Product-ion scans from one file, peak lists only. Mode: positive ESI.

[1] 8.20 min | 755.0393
30-100%: 117.091; 157.123; 161.135; 175.116; 175.134; 184.082; 233.167; 233.980; 283.261; 291.217; 309.273; 311.360; 371.275; 389.249; 429.281; 445.277; 450.948; 614.392; 669.049; 679.484; 680.435; 718.356; 719.492; 720.516; 730.092; 738.521; 752.424; 753.411

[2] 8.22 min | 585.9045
30-100%: 109.097; 119.086; 191.018; 193.077; 337.134; 429.286; 447.335

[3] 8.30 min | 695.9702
30-100%: 87.042; 117.091; 156.086; 175.136; 211.098; 224.877; 228.141; 243.089; 249.150; 311.296; 312.334; 341.210; 385.251; 476.287; 533.338; 559.851; 630.389; 649.400; 675.451; 693.939 | 5-30%: 269.249; 302.827; 399.239; 418.239; 462.905; 675.945; 693.455; 694.433

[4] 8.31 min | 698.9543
30-100%: 698.951 | 5-30%: 87.044; 87.059; 87.977; 172.986; 175.033; 184.070; 184.884; 203.136; 234.180; 235.163; 270.993; 273.115; 285.018; 309.150; 311.295; 341.146; 359.210; 369.956; 398.216; 421.218; 518.125; 535.355; 671.782; 675.464; 676.451; 691.555; 696.464

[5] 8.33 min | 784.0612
30-100%: 117.091; 124.085; 175.132; 184.075; 233.173; 291.219 | 5-30%: 117.112; 118.095; 125.089; 159.137; 173.083; 184.124; 215.218; 219.133; 231.154; 248.880; 255.136; 281.250; 335.217; 365.896; 385.210; 389.249; 495.362; 527.985; 555.277; 661.438; 712.109; 781.488

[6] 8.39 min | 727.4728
30-100%: 685.434; 686.438; 727.474 | 5-30%: 87.022; 87.043; 88.044; 93.076; 97.105; 103.071; 107.087; 140.069; 203.125; 249.116; 287.684; 305.143; 383.137; 399.229; 419.250; 469.898; 474.281; 496.262; 497.279; 688.438; 703.438; 724.520; 724.810; 725.516; 725.831

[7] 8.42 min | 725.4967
30-100%: 685.435; 686.439 | 5-30%: 87.043; 98.051; 100.089; 145.083; 203.127; 233.181; 283.266; 292.221; 327.105; 439.199; 446.708; 495.264; 496.278; 534.342; 551.330; 552.332; 607.391; 608.384; 682.415; 687.445; 704.468; 705.006; 705.463; 707.452; 723.571; 725.494

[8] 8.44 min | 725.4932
30-100%: 685.433; 686.435 | 5-30%: 87.042; 88.046; 123.076; 197.116; 203.125; 261.174; 320.217; 341.190; 475.279; 495.266; 496.268; 526.357; 539.348; 551.332; 552.332; 554.381; 591.371; 596.887; 607.384; 608.396; 664.458; 687.438; 689.438; 704.462; 723.467; 725.487

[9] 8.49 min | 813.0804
30-100%: 117.091; 175.135; 233.173; 255.158; 313.196; 331.207 | 5-30%: 85.043; 87.046; 100.095; 111.114; 112.088; 115.077; 145.098; 150.097; 193.122; 197.119; 281.248; 283.271; 291.212; 325.215; 394.200; 403.215; 417.299; 447.300; 487.304; 680.476; 806.711; 810.949

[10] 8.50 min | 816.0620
30-100%: 816.058 | 5-30%: 117.091; 127.105; 152.079; 175.133; 176.114; 186.105; 186.124; 265.258; 293.198; 309.277; 317.875; 332.213; 369.286; 386.219; 389.242; 411.333; 453.157; 503.341; 557.381; 651.285; 674.609; 697.464; 794.075; 794.681; 813.547; 813.609; 814.442

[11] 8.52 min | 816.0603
30-100%: 816.063 | 5-30%: 62.967; 97.101; 117.092; 169.039; 175.134; 184.085; 233.158; 301.229; 309.282; 313.200; 408.966; 447.294; 487.288; 564.361; 590.478; 719.467; 739.529; 811.919; 813.352; 814.551 | 0-5%: 89.047; 116.091; 187.125; 394.153; 399.963; 506.324; 777.537

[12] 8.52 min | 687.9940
30-100%: 685.435; 686.438 | 5-30%: 115.070; 157.123; 203.124; 215.203; 233.175; 293.206; 303.057; 349.257; 373.112; 373.943; 383.173; 389.239; 403.250; 411.245; 470.330; 545.374; 548.820; 646.916; 686.026 | 0-5%: 291.108

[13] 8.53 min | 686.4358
30-100%: 686.438 | 5-30%: 80.951; 99.081; 99.103; 101.100; 115.072; 143.114; 172.960; 189.108; 228.137; 267.996; 283.257; 294.212; 295.190; 299.290; 316.916; 341.025; 366.235; 374.232; 383.984; 429.280; 430.291; 497.657; 585.396; 622.331; 653.956; 683.533; 684.497

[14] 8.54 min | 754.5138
30-100%: 87.044; 203.127; 261.171 | 5-30%: 87.016; 117.091; 158.123; 173.116; 196.170; 207.067; 216.926; 220.053; 233.176; 265.141; 269.242; 301.063; 339.119; 342.199; 359.199; 399.234; 411.361; 417.251; 418.155; 534.349; 564.508; 591.356; 733.504; 734.221; 751.590

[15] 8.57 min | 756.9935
30-100%: 756.993 | 5-30%: 87.043; 147.998; 149.132; 161.019; 162.099; 184.895; 208.105; 223.100; 261.175; 270.145; 284.809; 295.234; 332.960; 337.203; 339.254; 341.196; 345.904; 359.199; 417.233; 503.327; 533.335; 563.462; 656.249; 692.576; 707.454; 732.370; 733.489

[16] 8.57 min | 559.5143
30-100%: 559.514 | 5-30%: 158.963; 355.116; 359.094; 384.955; 503.394

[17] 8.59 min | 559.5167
30-100%: 559.514 | 5-30%: 191.062 | 0-5%: 123.075; 197.072; 213.977; 242.847; 272.951; 427.107; 557.380; 557.441; 557.510

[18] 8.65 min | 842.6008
30-100%: 117.092; 175.134; 233.174; 559.518 | 5-30%: 89.053; 100.083; 133.089; 159.136; 167.032; 186.125; 197.110; 215.140; 255.158; 269.247; 277.948; 283.235; 291.302; 312.299; 313.200; 349.251; 371.202; 389.251; 671.410; 737.500; 795.893; 837.601; 839.646; 840.632

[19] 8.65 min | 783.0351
30-100%: 87.044; 117.091; 175.130; 203.130; 233.172; 261.171; 269.249; 341.198 | 5-30%: 81.067; 255.160; 283.275; 287.687; 293.894; 309.281; 320.210; 335.115; 359.217; 417.248; 474.281; 501.346; 533.325; 559.516; 571.269; 590.346; 705.465; 779.660; 781.006; 781.527

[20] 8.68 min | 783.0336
30-100%: 87.042; 203.125; 269.244; 533.326; 559.522; 591.380 | 5-30%: 115.077; 117.089; 138.087; 145.086; 197.111; 204.136; 236.077; 245.068; 258.161; 261.169; 271.207; 281.175; 281.254; 341.195; 399.231; 417.242; 475.284; 534.328; 559.493; 573.366; 707.448; 780.330

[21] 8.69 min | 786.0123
30-100%: 786.013 | 5-30%: 73.030; 87.043; 88.042; 203.129; 221.141; 261.168; 281.251; 299.058; 309.278; 311.244; 330.226; 342.204; 355.071; 359.211; 361.210; 411.375; 417.245; 457.288; 471.401; 559.511; 591.392; 762.502; 763.011; 764.997; 783.582; 783.930; 784.156

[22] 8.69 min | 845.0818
30-100%: 845.081 | 5-30%: 117.090; 123.045; 137.127; 147.116; 157.123; 175.132; 176.130; 186.105; 215.165; 233.177; 269.244; 270.250; 281.247; 283.264; 311.294; 330.215; 371.191; 389.249; 401.246; 487.318; 488.322; 559.515; 621.420; 841.638; 842.564; 842.645; 843.580

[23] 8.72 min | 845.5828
30-100%: 843.565; 844.072; 845.583 | 5-30%: 89.057; 119.051; 133.076; 175.129; 177.113; 201.154; 233.173; 241.128; 244.159; 261.174; 281.245; 283.264; 291.166; 299.065; 309.052; 311.163; 389.245; 447.293; 488.309; 559.518; 591.363; 726.433; 841.632; 842.593; 842.932

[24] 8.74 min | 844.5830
30-100%: 844.577 | 5-30%: 87.038; 117.091; 164.083; 169.038; 189.996; 233.024; 233.171; 242.218; 255.231; 265.096; 269.249; 281.251; 292.156; 295.893; 309.279; 314.195; 342.173; 366.269; 371.225; 389.260; 447.225; 552.324; 559.516; 671.849; 841.602; 841.654; 842.636

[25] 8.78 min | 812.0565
30-100%: 87.043; 117.091; 145.086; 203.126; 233.177; 283.266; 417.245; 812.045 | 5-30%: 175.134; 181.158; 184.892; 247.209; 255.155; 261.169; 269.246; 288.187; 319.163; 319.206; 341.194; 359.202; 475.278; 533.335; 591.372; 603.415; 649.428; 690.466; 791.532; 809.634

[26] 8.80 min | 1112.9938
30-100%: 119.052; 133.085; 163.079; 177.111; 189.093; 191.074; 207.104; 251.132; 255.228; 283.262 | 5-30%: 89.058; 147.047; 159.101; 167.056; 175.096; 178.106; 223.064; 225.045; 233.121; 239.099; 293.175; 295.158; 296.164; 300.061; 355.063; 383.208; 1110.996; 1112.990

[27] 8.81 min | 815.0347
30-100%: 815.033 | 5-30%: 87.045; 295.277; 359.207; 399.239; 417.246; 485.286; 533.334; 591.369; 791.527; 813.482 | 0-5%: 117.092; 145.085; 173.112; 179.148; 233.173; 307.723; 327.197; 374.737; 533.304; 534.300; 589.476; 649.409; 650.415; 763.477; 766.504; 791.176; 813.076

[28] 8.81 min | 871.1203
30-100%: 115.075; 117.090; 133.089; 175.134; 205.085; 233.177; 283.262; 291.215 | 5-30%: 97.066; 135.122; 189.090; 205.119; 207.103; 225.113; 281.247; 309.276; 317.870; 331.217; 387.239; 407.320; 429.293; 488.327; 496.835; 699.464; 737.507; 795.551; 844.978; 869.604

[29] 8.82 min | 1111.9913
30-100%: 89.058; 119.052; 133.086; 147.047; 163.079; 207.104; 251.131 | 5-30%: 115.076; 145.064; 160.103; 161.098; 165.075; 167.054; 177.074; 177.111; 189.095; 191.075; 208.108; 221.139; 239.096; 255.228; 256.237; 283.264; 284.265; 295.156; 299.056; 355.073; 425.245

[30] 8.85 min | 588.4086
30-100%: 115.076; 152.006; 159.039; 175.062; 205.082; 263.965; 273.122; 283.265; 295.895; 313.694; 314.036; 363.177; 389.253; 447.293; 505.334; 563.369; 564.388; 586.333

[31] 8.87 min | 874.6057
30-100%: 175.136; 283.263; 873.097; 874.600 | 5-30%: 87.977; 89.058; 95.088; 117.092; 118.090; 133.085; 147.049; 163.079; 233.172; 255.228; 275.196; 281.114; 284.266; 309.278; 311.299; 313.199; 351.287; 389.260; 401.225; 429.288; 621.421; 763.312; 871.422; 872.583

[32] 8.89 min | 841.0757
30-100%: 87.042; 203.128; 233.175 | 5-30%: 118.093; 133.087; 135.106; 145.089; 179.130; 219.062; 225.113; 229.132; 258.165; 261.172; 281.247; 287.079; 295.147; 309.281; 349.252; 388.237; 467.324; 515.295; 707.478; 802.627; 821.083; 823.551; 837.998; 838.724; 841.082

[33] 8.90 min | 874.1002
30-100%: 133.083; 283.263; 874.102 | 5-30%: 87.041; 111.027; 129.055; 163.079; 175.134; 177.113; 178.113; 221.141; 233.175; 240.152; 284.266; 285.264; 299.067; 309.281; 311.298; 331.210; 355.073; 389.246; 505.317; 621.409; 629.407; 796.528; 844.054; 872.163; 872.590

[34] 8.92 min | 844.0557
30-100%: 844.058 | 5-30%: 87.043; 115.074; 117.093; 203.130; 229.137; 239.105; 241.221; 244.168; 255.159; 261.174; 299.059; 309.246; 313.199; 319.215; 341.208; 359.204; 360.212; 387.257; 475.283; 591.384; 690.482; 762.553; 821.542; 841.066; 841.104; 841.657 | 0-5%: 397.422

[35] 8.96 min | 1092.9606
30-100%: 133.085; 283.262; 1092.959 | 5-30%: 89.057; 115.078; 117.091; 119.039; 119.054; 120.052; 121.032; 131.068; 134.088; 145.067; 147.048; 163.080; 177.111; 189.094; 195.050; 207.104; 208.105; 221.138; 233.121; 239.093; 251.131; 255.232; 295.158; 1090.467; 1090.979

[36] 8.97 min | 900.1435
30-100%: 117.091; 175.133; 233.174; 255.230; 269.245; 283.262; 284.267 | 5-30%: 135.102; 145.070; 176.123; 234.181; 256.235; 291.217; 299.066; 313.197; 365.154; 371.239; 429.282; 447.291; 487.321; 563.385; 613.403; 621.418; 649.077; 795.537; 851.577; 897.685; 900.133

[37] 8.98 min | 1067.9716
30-100%: 133.086; 145.066; 147.047; 163.077; 177.110; 207.104; 251.129; 255.233; 283.261; 1067.965 | 5-30%: 89.059; 115.075; 119.050; 134.089; 167.056; 189.093; 191.077; 208.107; 221.139; 223.069; 225.040; 233.120; 239.095; 253.130; 284.265; 299.061; 311.299; 513.301

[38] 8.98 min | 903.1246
30-100%: 903.125 | 5-30%: 115.078; 117.090; 119.054; 175.134; 233.174; 255.230; 261.171; 269.247; 283.265; 284.269; 291.219; 297.271; 313.200; 349.262; 371.251; 390.257; 429.281; 563.373; 679.462; 899.671; 899.997; 900.126; 900.484; 900.668; 900.971; 901.477; 901.617

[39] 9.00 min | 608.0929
30-100%: 115.076; 117.092; 175.129; 255.158; 263.959; 267.110; 267.136; 285.825; 296.896; 313.193; 389.250; 407.256; 429.296; 505.338; 525.371; 554.399; 584.386; 594.277; 603.407; 605.392

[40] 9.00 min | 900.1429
30-100%: 117.092; 133.087; 175.132; 233.175; 255.233; 283.263 | 5-30%: 157.121; 167.053; 189.091; 207.099; 215.147; 225.044; 269.251; 281.247; 284.269; 291.217; 303.233; 313.199; 327.287; 389.249; 429.286; 480.285; 622.415; 897.645; 897.690; 898.471; 898.588; 898.637

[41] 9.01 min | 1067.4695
30-100%: 89.059; 119.052; 133.085; 147.047; 163.077; 177.112; 189.093; 207.104; 233.119; 251.130; 255.231; 283.265; 284.263; 295.156 | 5-30%: 87.043; 115.074; 145.067; 165.059; 167.055; 221.141; 225.045; 231.144; 239.095; 299.062; 311.302; 355.069; 429.088; 1067.459

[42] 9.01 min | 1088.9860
30-100%: 119.052; 133.086; 147.046; 163.078; 177.113; 189.095; 207.105; 251.131; 283.264 | 5-30%: 89.059; 115.075; 149.044; 159.100; 164.079; 167.055; 191.071; 203.097; 208.107; 221.087; 225.042; 233.121; 239.096; 255.233; 299.063; 339.185; 355.070; 429.086; 1088.985

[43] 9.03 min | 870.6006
30-100%: 87.044; 119.053; 133.084; 175.132; 203.126; 233.119; 261.171; 283.263; 417.252; 457.267; 475.287; 649.410; 867.680; 870.597 | 5-30%: 90.999; 200.124; 233.166; 255.233; 281.259; 291.216; 309.280; 341.184; 631.413; 690.446; 765.490; 867.646; 868.684; 869.002

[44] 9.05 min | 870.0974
30-100%: 87.044; 175.133; 203.128; 866.666; 867.666 | 5-30%: 88.047; 115.074; 145.088; 155.098; 177.115; 200.121; 204.133; 233.176; 255.232; 261.171; 283.263; 311.293; 319.211; 341.200; 371.241; 399.232; 423.309; 765.488; 823.541; 845.378; 849.570; 865.519; 870.092

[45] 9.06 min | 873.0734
30-100%: 283.263; 873.079 | 5-30%: 87.042; 133.084; 145.083; 189.091; 200.125; 203.128; 207.106; 221.136; 239.095; 251.131; 255.232; 269.247; 283.154; 284.267; 311.293; 359.206; 425.209; 475.293; 515.334; 533.329; 849.577; 870.449; 870.585; 870.646; 870.933; 871.419

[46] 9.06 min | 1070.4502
30-100%: 119.051; 133.084; 163.078; 207.106; 283.263; 1070.440 | 5-30%: 89.059; 145.069; 147.020; 147.047; 159.102; 164.077; 167.057; 177.111; 189.093; 191.073; 203.126; 221.144; 233.117; 235.098; 239.096; 251.130; 255.230; 284.269; 310.286; 1067.467; 1067.963; 1068.463

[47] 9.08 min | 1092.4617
30-100%: 133.085; 1092.457 | 5-30%: 89.058; 107.070; 115.075; 119.053; 147.048; 163.078; 165.063; 177.112; 187.113; 189.097; 207.104; 221.085; 233.123; 239.093; 251.130; 255.233; 283.262; 284.268; 295.151; 299.063; 355.073; 427.216; 1089.472; 1089.968; 1090.075; 1090.484

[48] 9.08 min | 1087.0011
30-100%: 89.059; 119.052; 133.086; 147.047; 159.102; 163.078; 177.113; 189.094; 207.105; 239.096; 251.131; 255.232; 283.263 | 5-30%: 115.077; 145.068; 148.049; 165.061; 167.053; 187.114; 203.127; 221.138; 225.043; 231.142; 233.118; 256.234; 299.064; 300.061; 355.071

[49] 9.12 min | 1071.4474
30-100%: 89.058; 133.085; 1069.448; 1069.943; 1071.441 | 5-30%: 115.075; 117.088; 119.052; 134.091; 145.068; 147.049; 159.103; 163.080; 165.054; 165.076; 167.054; 177.114; 189.096; 207.104; 239.097; 251.132; 252.134; 253.136; 255.231; 283.262; 1068.554; 1068.962; 1069.540

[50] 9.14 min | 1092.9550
30-100%: 133.086; 207.105; 283.263; 1089.977; 1092.958 | 5-30%: 89.059; 115.075; 119.050; 145.067; 147.047; 149.044; 159.101; 163.079; 177.110; 189.093; 233.120; 239.099; 251.129; 255.233; 295.160; 295.265; 339.182; 355.072; 469.283; 603.354; 1089.481; 1090.482; 1090.982

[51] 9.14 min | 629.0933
30-100%: 629.093 | 5-30%: 105.068; 117.090; 175.130; 186.132; 195.979; 223.079; 233.179; 252.870; 263.957; 313.697; 317.167; 339.177; 340.940; 380.254; 386.214; 421.185; 438.300; 447.302; 487.323; 496.333; 505.334; 563.378; 572.493

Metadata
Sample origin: Homo sapiens
MS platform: maXis
This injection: side: Right; clinical group: transplant recipients, chronic illness; method: reverse phase C18, ESI positive, maXis Impact HD; treatment: immunosuppressant therapy after organ transplant; extract: methanol 100%; time: lab visit; material: axilla skin swab
Dataset: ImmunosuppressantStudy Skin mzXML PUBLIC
